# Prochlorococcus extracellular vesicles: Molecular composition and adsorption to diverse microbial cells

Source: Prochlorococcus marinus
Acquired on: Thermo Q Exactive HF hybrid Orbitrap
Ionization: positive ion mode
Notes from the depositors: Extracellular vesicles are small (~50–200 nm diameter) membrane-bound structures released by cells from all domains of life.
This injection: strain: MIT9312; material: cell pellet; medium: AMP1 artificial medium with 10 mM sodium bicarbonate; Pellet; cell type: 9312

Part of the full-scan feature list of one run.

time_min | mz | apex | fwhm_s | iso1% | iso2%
10.90 | 215.040 | 6.5e4 | 11 | - | -
10.90 | 382.130 | 6.3e4 | 11 | - | -
10.90 | 355.934 | 5.8e4 | 61 | - | -
10.91 | 146.118 | 1.3e5 | 86 | - | -
10.91 | 177.051 | 1.1e5 | 11 | - | -
10.93 | 358.047 | 7.2e4 | 11 | - | -
10.93 | 123.007 | 5.6e4 | 56 | - | -
10.93 | 350.017 | 5.5e4 | 56 | - | -
10.95 | 274.077 | 6.3e4 | 10 | - | -
10.95 | 394.007 | 6.1e4 | 59 | - | -
10.96 | 346.098 | 3.2e5 | 10 | 21 | 13
10.96 | 152.036 | 1.5e5 | 111 | - | -
10.96 | 318.112 | 1.2e5 | 68 | - | -
10.96 | 167.013 | 1.2e5 | 118 | - | -
10.96 | 314.002 | 8.3e4 | 50 | - | -
10.96 | 165.030 | 5.4e4 | 60 | - | -
10.98 | 126.103 | 3.7e5 | 105 | - | -
10.98 | 202.180 | 3.2e5 | 5 | - | -
10.98 | 113.108 | 2.0e5 | 7 | - | -
10.98 | 99.092 | 1.5e5 | 121 | - | -
10.98 | 253.965 | 1.1e5 | 19 | - | -
10.98 | 395.125 | 8.2e4 | 31 | - | -
10.98 | 156.113 | 6.4e4 | 113 | - | -
10.99 | 222.057 | 8.8e4 | 60 | - | -
10.99 | 167.048 | 5.5e4 | 32 | - | -
11.04 | 309.025 | 1.1e5 | 7 | - | -
11.04 | 198.185 | 6.3e4 | 105 | - | -
11.06 | 251.034 | 2.5e5 | 9 | - | -
11.06 | 192.009 | 1.6e5 | 9 | - | -
11.06 | 268.045 | 1.4e5 | 9 | - | -
11.06 | 310.058 | 1.2e5 | 9 | 34 | -
11.06 | 252.035 | 7.9e4 | 9 | - | -
11.06 | 253.031 | 6.6e4 | 9 | - | -
11.06 | 219.073 | 6.3e4 | 9 | - | -
11.06 | 267.011 | 5.7e4 | 7 | - | -
11.06 | 311.022 | 5.4e4 | 4 | - | -
11.07 | 193.043 | 4.5e5 | 9 | 12 | 14
11.07 | 322.071 | 1.0e5 | 7 | - | -
11.07 | 140.021 | 9.7e4 | 113 | - | -
11.07 | 296.058 | 8.2e4 | 9 | - | -
11.07 | 281.044 | 7.6e4 | 6 | - | -
11.07 | 340.069 | 5.6e4 | 4 | - | -
11.07 | 153.051 | 5.5e4 | 7 | - | -
11.09 | 264.080 | 1.4e5 | 7 | - | -
11.09 | 111.075 | 1.2e5 | 35 | - | -
11.09 | 323.104 | 1.1e5 | 7 | - | -
11.09 | 340.048 | 1.1e5 | 10 | - | -
11.09 | 196.062 | 6.6e4 | 8 | - | -
11.09 | 199.119 | 6.2e4 | 108 | - | -
11.09 | 263.047 | 5.7e4 | 6 | - | -
11.11 | 242.098 | 1.8e5 | 7 | - | -
11.11 | 255.087 | 1.1e5 | 10 | - | -
11.11 | 186.160 | 8.6e4 | 37 | - | -
11.12 | 197.096 | 3.4e5 | 9 | - | -
11.12 | 106.087 | 2.5e5 | 177 | - | -
11.12 | 238.123 | 1.8e5 | 9 | - | -
11.12 | 210.055 | 6.1e4 | 8 | - | -
11.12 | 405.200 | 5.7e4 | 8 | - | -
11.12 | 513.103 | 5.7e4 | 5 | - | -
11.14 | 340.035 | 2.4e5 | 11 | - | -
11.14 | 402.086 | 2.1e5 | 9 | - | -
11.14 | 505.100 | 1.1e5 | 8 | 51 | -
11.14 | 188.054 | 9.9e4 | 9 | - | -
11.14 | 445.165 | 6.9e4 | 4 | - | -
11.15 | 380.104 | 6.4e5 | 8 | 38 | 11
11.15 | 131.082 | 3.9e5 | 11 | - | -
11.15 | 148.087 | 1.9e5 | 117 | - | -
11.15 | 181.108 | 1.3e5 | 119 | - | -
11.15 | 383.123 | 1.3e5 | 8 | - | -
11.15 | 134.101 | 9.6e4 | 9 | - | -
11.15 | 170.093 | 9.1e4 | 63 | - | -
11.15 | 120.102 | 7.1e4 | 122 | - | -
11.15 | 194.104 | 6.8e4 | 49 | - | -
11.15 | 124.112 | 5.9e4 | 112 | - | -
11.17 | 154.097 | 2.8e5 | 247 | - | -
11.17 | 179.093 | 1.7e5 | 247 | - | -
11.17 | 167.093 | 1.5e5 | 119 | - | -
11.17 | 422.128 | 1.5e5 | 6 | - | -
11.17 | 98.080 | 1.4e5 | 85 | - | -
11.17 | 670.153 | 1.3e5 | 7 | 51 | 35
11.17 | 97.040 | 1.2e5 | 115 | - | -
11.17 | 155.093 | 1.1e5 | 118 | - | -
11.17 | 421.130 | 1.1e5 | 9 | - | -
11.17 | 191.093 | 8.8e4 | 120 | - | -
11.17 | 165.077 | 7.8e4 | 19 | - | -
11.17 | 182.092 | 7.4e4 | 85 | - | -
11.17 | 153.102 | 6.9e4 | 122 | - | -
11.17 | 228.196 | 6.2e4 | 118 | - | -
11.17 | 159.113 | 5.7e4 | 111 | - | -
11.17 | 405.106 | 5.5e4 | 4 | - | -
11.18 | 111.069 | 4.0e5 | 13 | - | -
11.18 | 251.124 | 2.7e5 | 9 | - | -
11.18 | 127.050 | 1.4e5 | 122 | - | -
11.18 | 438.160 | 1.3e5 | 13 | - | -
11.18 | 202.109 | 1.2e5 | 247 | - | -
11.18 | 252.144 | 1.2e5 | 58 | - | -
11.18 | 188.093 | 8.5e4 | 52 | - | -
11.18 | 226.122 | 6.3e4 | 24 | - | -
11.18 | 139.050 | 6.0e4 | 103 | - | -
11.18 | 207.124 | 5.9e4 | 90 | - | -
11.18 | 648.183 | 5.7e4 | 4 | - | -
11.18 | 138.078 | 5.6e4 | 25 | - | -
11.20 | 83.086 | 1.7e5 | 23 | - | -
11.20 | 208.039 | 9.5e4 | 116 | - | -
11.20 | 178.109 | 9.4e4 | 122 | - | -
11.22 | 165.071 | 6.0e5 | 91 | - | -
11.22 | 502.159 | 2.7e5 | 11 | - | -
11.22 | 124.051 | 1.0e5 | 46 | - | -
11.22 | 171.088 | 8.5e4 | 40 | - | -
11.22 | 120.056 | 7.3e4 | 122 | - | -
11.22 | 187.098 | 6.1e4 | 111 | - | -
11.23 | 581.117 | 4.9e5 | 13 | 33 | -
11.23 | 307.042 | 4.0e5 | 9 | 13 | -
11.23 | 313.051 | 3.0e5 | 17 | - | -
11.23 | 194.085 | 2.6e5 | 16 | - | -
11.23 | 233.113 | 2.4e5 | 12 | - | -
11.23 | 871.168 | 1.7e5 | 9 | - | -
11.23 | 645.105 | 1.5e5 | 12 | 47 | -
11.23 | 273.148 | 1.3e5 | 14 | - | -
11.23 | 229.191 | 1.3e5 | 122 | - | -
11.23 | 330.139 | 1.2e5 | 9 | - | -
11.23 | 130.061 | 1.1e5 | 110 | - | -
11.23 | 176.139 | 1.0e5 | 50 | - | -
11.23 | 849.685 | 9.8e4 | 7 | 73 | -
11.23 | 270.148 | 9.3e4 | 17 | - | -
11.23 | 144.113 | 8.8e4 | 34 | - | -
11.23 | 873.164 | 7.8e4 | 9 | - | -
11.23 | 391.285 | 7.7e4 | 25 | - | -
11.23 | 172.108 | 7.2e4 | 67 | - | -
11.23 | 570.622 | 6.9e4 | 6 | - | -
11.23 | 352.109 | 6.5e4 | 11 | - | -
11.23 | 352.091 | 6.0e4 | 6 | - | -
11.23 | 214.191 | 5.8e4 | 34 | - | -
11.23 | 358.135 | 5.7e4 | 5 | - | -
11.23 | 191.111 | 5.3e4 | 9 | - | -
11.25 | 389.087 | 3.0e5 | 12 | - | -
11.25 | 115.087 | 2.1e5 | 121 | - | -
11.25 | 479.055 | 1.8e5 | 14 | - | -
11.25 | 348.060 | 1.4e5 | 13 | - | -
11.25 | 575.114 | 1.4e5 | 9 | - | -
11.25 | 865.164 | 8.9e4 | 9 | - | -
11.25 | 620.188 | 8.8e4 | 9 | - | -
11.25 | 312.117 | 7.5e4 | 6 | - | -
11.25 | 597.094 | 7.1e4 | 9 | - | -
11.25 | 413.089 | 5.9e4 | 9 | - | -
11.25 | 302.072 | 5.8e4 | 7 | - | -
11.25 | 705.162 | 5.4e4 | 5 | - | -
11.26 | 827.215 | 2.4e5 | 7 | 40 | 26
11.26 | 115.123 | 1.5e5 | 42 | - | -
11.26 | 134.081 | 1.3e5 | 7 | - | -
11.26 | 154.061 | 6.2e4 | 28 | - | -
11.26 | 205.108 | 6.1e4 | 114 | - | -
11.26 | 115.095 | 5.8e4 | 99 | - | -
11.26 | 843.192 | 5.6e4 | 6 | - | -
11.28 | 131.118 | 5.2e5 | 134 | - | -
11.28 | 190.107 | 4.5e5 | 14 | - | -
11.28 | 643.106 | 4.4e5 | 11 | 48 | -
11.28 | 350.093 | 2.5e5 | 15 | - | -
11.28 | 332.052 | 1.2e5 | 15 | - | -
11.28 | 872.167 | 9.4e4 | 9 | - | -
11.28 | 583.118 | 9.1e4 | 11 | - | -
11.28 | 372.063 | 8.1e4 | 12 | - | -
11.28 | 140.057 | 7.3e4 | 43 | - | -
11.28 | 132.077 | 7.0e4 | 22 | - | -
11.28 | 313.176 | 5.4e4 | 14 | - | -
11.29 | 130.159 | 1.6e5 | 125 | - | -
11.29 | 105.074 | 1.5e5 | 21 | - | -
11.29 | 434.063 | 1.4e5 | 15 | 38 | -
11.29 | 665.088 | 1.4e5 | 11 | - | -
11.29 | 323.064 | 1.1e5 | 13 | - | -
11.29 | 333.046 | 7.0e4 | 17 | - | -
11.29 | 302.098 | 5.7e4 | 4 | - | -
11.29 | 603.101 | 5.4e4 | 12 | - | -
11.31 | 170.129 | 9.7e4 | 124 | - | -
11.31 | 219.134 | 8.0e4 | 9 | - | -
11.31 | 102.055 | 6.1e4 | 13 | - | -
11.33 | 331.049 | 5.6e5 | 17 | - | -
11.33 | 478.053 | 4.7e5 | 14 | - | -
11.34 | 120.066 | 6.1e5 | 11 | - | -
11.34 | 500.035 | 1.6e5 | 13 | 37 | 44
11.34 | 480.051 | 1.4e5 | 14 | 32 | -
11.34 | 353.031 | 1.3e5 | 12 | - | -
11.34 | 166.046 | 1.2e5 | 117 | - | -
11.34 | 142.119 | 1.1e5 | 12 | - | -
11.34 | 412.055 | 1.0e5 | 10 | - | -
11.34 | 495.017 | 1.0e5 | 12 | 46 | 43
11.34 | 276.196 | 1.0e5 | 118 | - | -
11.36 | 192.138 | 7.0e4 | 112 | - | -
11.36 | 470.046 | 5.8e4 | 7 | - | -
11.37 | 181.048 | 9.8e4 | 112 | - | -
11.39 | 129.066 | 4.9e5 | 12 | - | -
11.40 | 126.042 | 6.8e4 | 109 | - | -
11.40 | 142.054 | 5.7e4 | 36 | - | -
11.40 | 123.007 | 5.5e4 | 22 | - | -
11.44 | 194.059 | 1.8e5 | 117 | - | -
11.44 | 151.087 | 8.1e4 | 116 | - | -
11.45 | 156.042 | 5.7e4 | 15 | - | -
11.47 | 294.040 | 9.0e4 | 11 | - | -
11.47 | 195.974 | 7.7e4 | 18 | - | -
11.47 | 438.998 | 5.6e4 | 19 | - | -
